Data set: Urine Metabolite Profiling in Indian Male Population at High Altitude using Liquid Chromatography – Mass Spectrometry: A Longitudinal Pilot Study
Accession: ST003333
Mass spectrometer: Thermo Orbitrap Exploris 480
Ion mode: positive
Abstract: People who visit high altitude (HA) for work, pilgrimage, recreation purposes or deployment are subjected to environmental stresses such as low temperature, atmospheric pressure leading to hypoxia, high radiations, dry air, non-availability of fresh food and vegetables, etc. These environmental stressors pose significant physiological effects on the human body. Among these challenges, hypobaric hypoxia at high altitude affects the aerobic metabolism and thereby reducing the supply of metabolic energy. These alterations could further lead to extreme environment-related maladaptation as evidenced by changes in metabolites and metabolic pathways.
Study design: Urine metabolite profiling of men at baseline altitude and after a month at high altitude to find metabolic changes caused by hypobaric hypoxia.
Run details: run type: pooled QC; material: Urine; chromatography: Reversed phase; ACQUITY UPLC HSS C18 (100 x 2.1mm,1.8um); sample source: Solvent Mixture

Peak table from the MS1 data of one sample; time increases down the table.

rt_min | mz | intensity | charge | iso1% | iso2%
2.91 | 292.1033 | 2.6e6 | 1 | 16 | -
2.91 | 331.1658 | 2.2e6 | 1 | 24 | -
2.94 | 160.0971 | 3.3e6 | 1 | 10 | -
2.94 | 169.0611 | 3.2e6 | 1 | 12 | -
2.94 | 200.0557 | 2.7e6 | - | - | -
2.96 | 558.2403 | 2.7e6 | 1 | 26 | -
2.98 | 154.0502 | 3.8e6 | 1 | 6 | -
2.98 | 272.1246 | 1.9e6 | - | - | -
2.99 | 254.1392 | 9.0e6 | 1 | 12 | -
2.99 | 136.0395 | 2.8e6 | 1 | 10 | -
2.99 | 182.0927 | 1.8e6 | - | - | -
3.01 | 169.0975 | 1.1e7 | 1 | 8 | -
3.02 | 211.1081 | 8.0e6 | 1 | 10 | -
3.02 | 361.0709 | 7.0e6 | 1 | 12 | 4
3.02 | 264.0906 | 3.2e6 | 1 | 14 | -
3.02 | 324.1019 | 2.8e6 | 1 | 15 | -
3.04 | 338.0878 | 3.4e6 | 1 | 18 | -
3.04 | 145.0862 | 2.5e6 | - | - | -
3.04 | 168.0658 | 2.1e6 | - | - | -
3.04 | 185.0788 | 1.8e6 | - | - | -
3.06 | 152.0345 | 1.0e7 | 1 | 8 | -
3.06 | 127.0756 | 5.7e6 | 1 | 9 | -
3.06 | 113.0599 | 1.9e6 | - | - | -
3.07 | 124.0395 | 9.6e6 | 1 | 7 | -
3.07 | 192.0271 | 3.0e6 | 1 | 9 | -
3.07 | 210.0765 | 2.0e6 | - | - | -
3.07 | 389.1328 | 1.7e6 | 1 | 21 | -
3.09 | 733.2937 | 1.9e6 | 1 | 40 | -
3.10 | 302.1604 | 3.4e6 | 1 | 14 | -
3.10 | 149.0236 | 2.2e6 | - | - | -
3.12 | 153.0661 | 3.5e6 | - | - | -
3.12 | 396.1635 | 2.6e6 | 1 | 20 | -
3.14 | 199.1081 | 1.1e7 | 1 | 10 | -
3.15 | 209.0925 | 5.0e6 | 1 | 9 | -
3.15 | 649.2473 | 5.0e6 | 1 | 30 | 5
3.17 | 283.1658 | 1.1e7 | 1 | 15 | -
3.19 | 152.0569 | 4.5e6 | 1 | 8 | -
3.19 | 305.0862 | 3.3e6 | 1 | 13 | -
3.19 | 125.0711 | 3.1e6 | - | - | -
3.19 | 261.0909 | 2.6e6 | 1 | 11 | -
3.20 | 565.2011 | 1.5e7 | 1 | 23 | 5
3.20 | 298.1153 | 3.1e6 | 1 | 14 | -
3.20 | 436.1871 | 2.1e6 | 1 | 21 | 10
3.22 | 129.0549 | 2.8e6 | - | - | -
3.22 | 209.0118 | 2.2e6 | - | - | -
3.23 | 184.1084 | 2.1e6 | - | - | -
3.25 | 213.0986 | 3.2e6 | 1 | 10 | -
3.25 | 181.0974 | 1.9e6 | - | - | -
3.25 | 185.1036 | 1.8e6 | - | - | -
3.27 | 127.0392 | 7.0e6 | 1 | 7 | -
3.27 | 553.1722 | 3.6e6 | 1 | 25 | -
3.27 | 212.0558 | 3.0e6 | 1 | 9 | -
3.28 | 256.1184 | 1.3e7 | 1 | 13 | -
3.28 | 262.1654 | 2.1e6 | 1 | 16 | -
3.28 | 263.1395 | 2.0e6 | 1 | 11 | -
3.30 | 217.1187 | 1.3e7 | 1 | 10 | -
3.32 | 541.1432 | 8.6e6 | 1 | 23 | 7
3.32 | 573.1395 | 7.0e6 | 1 | 23 | -
3.32 | 297.1087 | 5.1e6 | 1 | 13 | -
3.32 | 293.0572 | 4.5e6 | 1 | 11 | 6
3.32 | 325.0536 | 3.4e6 | 1 | 15 | -
3.32 | 239.1006 | 2.1e6 | - | - | -
3.33 | 208.0431 | 7.7e6 | 1 | 11 | 7
3.33 | 319.0666 | 5.0e6 | 1 | 13 | -
3.33 | 254.0487 | 3.3e6 | 1 | 12 | -
3.33 | 225.0697 | 2.9e6 | 1 | 10 | -
3.33 | 140.0168 | 2.6e6 | - | - | -
3.33 | 294.1090 | 2.3e6 | 1 | 17 | -
3.35 | 140.0709 | 9.2e6 | 1 | 9 | -
3.35 | 152.0708 | 4.4e6 | - | - | -
3.35 | 189.0760 | 2.9e6 | 1 | 14 | -
3.35 | 182.0273 | 2.9e6 | 1 | 10 | -
3.35 | 137.0460 | 2.5e6 | - | - | -
3.35 | 204.0870 | 2.3e6 | - | - | -
3.35 | 515.1640 | 2.1e6 | 1 | 30 | -
3.35 | 180.0635 | 2.0e6 | - | - | -
3.35 | 617.1657 | 1.8e6 | 1 | 32 | -
3.35 | 143.0342 | 1.8e6 | 1 | 10 | -
3.36 | 103.1312 | 4.5e6 | - | - | -
3.36 | 171.0655 | 3.9e6 | 1 | 8 | -
3.36 | 772.1633 | 3.4e6 | 1 | 34 | -
3.38 | 245.0959 | 1.2e7 | 1 | 10 | 5
3.38 | 181.0975 | 6.5e6 | 1 | 12 | -
3.38 | 364.1247 | 5.4e6 | 1 | 13 | -
3.38 | 278.0698 | 2.8e6 | 1 | 14 | -
3.38 | 228.1347 | 2.3e6 | 1 | 12 | -
3.40 | 160.0971 | 1.5e7 | 1 | 9 | -
3.40 | 153.0742 | 4.5e6 | - | - | -
3.40 | 142.0865 | 4.0e6 | 1 | 10 | -
3.40 | 266.1062 | 2.5e6 | 1 | 13 | -
3.41 | 178.0900 | 7.8e6 | 1 | 8 | 5
3.41 | 121.0722 | 3.4e6 | - | - | -
3.41 | 269.0596 | 3.0e6 | 1 | 11 | -
3.41 | 162.0222 | 2.1e6 | - | - | -
3.43 | 114.0664 | 1.6e7 | - | - | -
3.43 | 114.0915 | 4.6e6 | 1 | 6 | -
3.43 | 110.0602 | 4.4e6 | - | - | -
3.44 | 762.1751 | 4.5e6 | 1 | 33 | 10
3.44 | 130.0501 | 3.4e6 | - | - | -
3.44 | 288.1447 | 3.4e6 | 1 | 17 | -
3.44 | 267.1345 | 1.8e6 | 1 | 14 | -
3.46 | 231.1344 | 1.1e7 | 1 | 11 | -
3.46 | 222.0799 | 8.5e6 | 1 | 11 | 5
3.46 | 292.0604 | 7.8e6 | 1 | 11 | 6
3.46 | 212.1034 | 6.8e6 | 1 | 9 | -
3.46 | 144.1022 | 2.6e6 | - | - | -
3.46 | 1010.2224 | 2.0e6 | 1 | 46 | 23
3.48 | 249.0545 | 7.8e6 | - | - | -
3.48 | 254.0099 | 6.2e6 | - | - | -
3.48 | 153.0743 | 6.1e6 | 1 | 5 | -
3.48 | 354.1304 | 5.3e6 | 1 | 17 | -
3.49 | 221.0925 | 1.3e7 | 1 | 11 | -
3.49 | 110.0602 | 4.9e6 | 1 | 6 | -
3.51 | 237.0875 | 4.2e6 | 1 | 10 | -
3.51 | 234.0799 | 1.8e6 | - | - | -
3.53 | 274.1655 | 1.2e7 | 1 | 15 | -
3.53 | 234.0237 | 5.6e6 | - | - | -
3.53 | 169.0360 | 4.2e6 | - | - | -
3.53 | 301.0785 | 3.1e6 | 1 | 9 | -
3.53 | 532.0992 | 2.8e6 | 1 | 18 | -
3.53 | 375.2247 | 2.7e6 | 1 | 17 | -
3.53 | 266.0811 | 1.8e6 | 1 | 14 | -
3.54 | 114.0664 | 1.5e7 | - | - | -
3.54 | 372.1774 | 3.2e6 | 1 | 17 | -
3.54 | 130.0501 | 2.8e6 | - | - | -
3.54 | 247.0752 | 2.6e6 | 1 | 11 | -
3.57 | 396.1510 | 4.4e6 | 1 | 20 | -
3.59 | 112.0507 | 7.2e6 | 1 | 5 | -
3.59 | 269.1138 | 2.2e6 | - | - | -
3.59 | 517.1246 | 2.1e6 | 1 | 21 | -
3.59 | 802.2206 | 2.0e6 | 1 | 40 | -
3.61 | 121.0722 | 2.4e6 | - | - | -
3.61 | 263.1395 | 2.4e6 | 1 | 16 | -
3.61 | 236.0592 | 1.8e6 | - | - | -
3.62 | 227.1026 | 4.9e6 | - | - | -
3.62 | 287.0879 | 2.0e6 | - | - | -
3.64 | 230.1391 | 5.0e6 | 1 | 13 | -
3.64 | 384.1887 | 3.1e6 | 1 | 19 | -
3.64 | 276.0178 | 2.6e6 | 1 | 10 | -
3.64 | 177.1389 | 2.1e6 | - | - | -
3.64 | 293.1501 | 2.0e6 | - | - | -
3.66 | 261.1450 | 6.1e6 | 1 | 10 | -
3.66 | 262.1654 | 3.9e6 | 1 | 14 | -
3.66 | 334.1074 | 1.7e6 | 1 | 12 | -
3.67 | 137.0460 | 8.1e6 | 1 | 9 | -
3.67 | 209.0924 | 5.7e6 | 1 | 16 | -
3.67 | 243.1708 | 3.6e6 | - | - | -
3.67 | 288.1447 | 3.2e6 | 1 | 15 | -
3.67 | 127.0756 | 2.7e6 | 1 | 8 | -
3.67 | 374.1388 | 1.8e6 | 1 | 19 | -
3.67 | 182.1179 | 1.7e6 | - | - | -
3.69 | 274.1655 | 7.5e6 | 1 | 14 | -
3.69 | 145.0862 | 7.0e6 | 1 | 8 | -
3.69 | 628.6096 | 3.1e6 | - | - | -
3.69 | 639.2201 | 2.2e6 | - | - | -
3.69 | 164.0379 | 2.1e6 | - | - | -
3.69 | 214.0351 | 1.9e6 | - | - | -
3.70 | 221.0925 | 1.2e7 | 1 | 11 | -
3.70 | 477.1739 | 3.7e6 | 1 | 21 | -
3.70 | 361.1185 | 2.1e6 | 1 | 12 | -
3.70 | 320.1822 | 1.9e6 | 1 | 23 | -
3.70 | 378.1668 | 1.9e6 | 1 | 20 | -
3.72 | 453.1991 | 1.1e7 | 1 | 21 | -
3.72 | 238.0715 | 5.3e6 | 1 | 13 | -
3.72 | 452.1773 | 3.3e6 | 1 | 20 | -
3.72 | 109.0286 | 2.6e6 | - | - | -
3.72 | 277.0800 | 2.5e6 | 1 | 16 | -
3.72 | 249.0851 | 2.4e6 | 1 | 10 | -
3.72 | 481.1941 | 2.2e6 | 1 | 16 | -
3.72 | 237.0875 | 2.0e6 | - | - | -
3.72 | 202.1076 | 1.9e6 | - | - | -
3.74 | 276.1811 | 4.6e6 | 1 | 16 | -
3.74 | 375.2247 | 2.7e6 | 1 | 22 | -
3.74 | 460.1936 | 2.1e6 | 1 | 24 | -
3.74 | 855.3367 | 1.8e6 | 1 | 39 | -
3.74 | 125.1075 | 1.8e6 | - | - | -
3.75 | 218.1391 | 8.4e6 | 1 | 9 | -
3.75 | 198.0765 | 8.1e6 | 1 | 10 | -
3.75 | 216.0871 | 7.9e6 | 1 | 12 | -
3.75 | 200.1285 | 7.5e6 | 1 | 12 | -
3.75 | 305.0873 | 3.3e6 | 1 | 15 | -
3.75 | 129.0549 | 3.3e6 | - | - | -
3.75 | 446.2144 | 2.1e6 | - | - | -
3.75 | 170.1179 | 2.1e6 | - | - | -
3.75 | 256.0796 | 1.8e6 | - | - | -
3.77 | 114.0664 | 1.7e7 | - | - | -
3.77 | 202.1078 | 6.7e6 | 1 | 8 | -
3.77 | 242.1002 | 4.2e6 | - | - | -
3.77 | 207.0512 | 4.0e6 | - | - | -
3.77 | 184.0971 | 3.0e6 | - | - | -
3.77 | 143.0528 | 2.2e6 | - | - | -
3.78 | 118.0865 | 6.1e6 | 1 | 5 | -
3.78 | 311.1243 | 4.0e6 | 1 | 16 | -
3.78 | 161.0924 | 2.9e6 | - | - | -
3.78 | 183.1131 | 2.4e6 | - | - | -
3.78 | 546.5851 | 2.1e6 | 3 | 75 | -
3.80 | 110.0602 | 1.2e7 | 1 | 6 | -
3.80 | 130.0501 | 8.3e6 | 1 | 4 | -
3.80 | 194.1039 | 7.4e6 | - | - | -
3.80 | 303.0957 | 7.2e6 | 1 | 13 | -
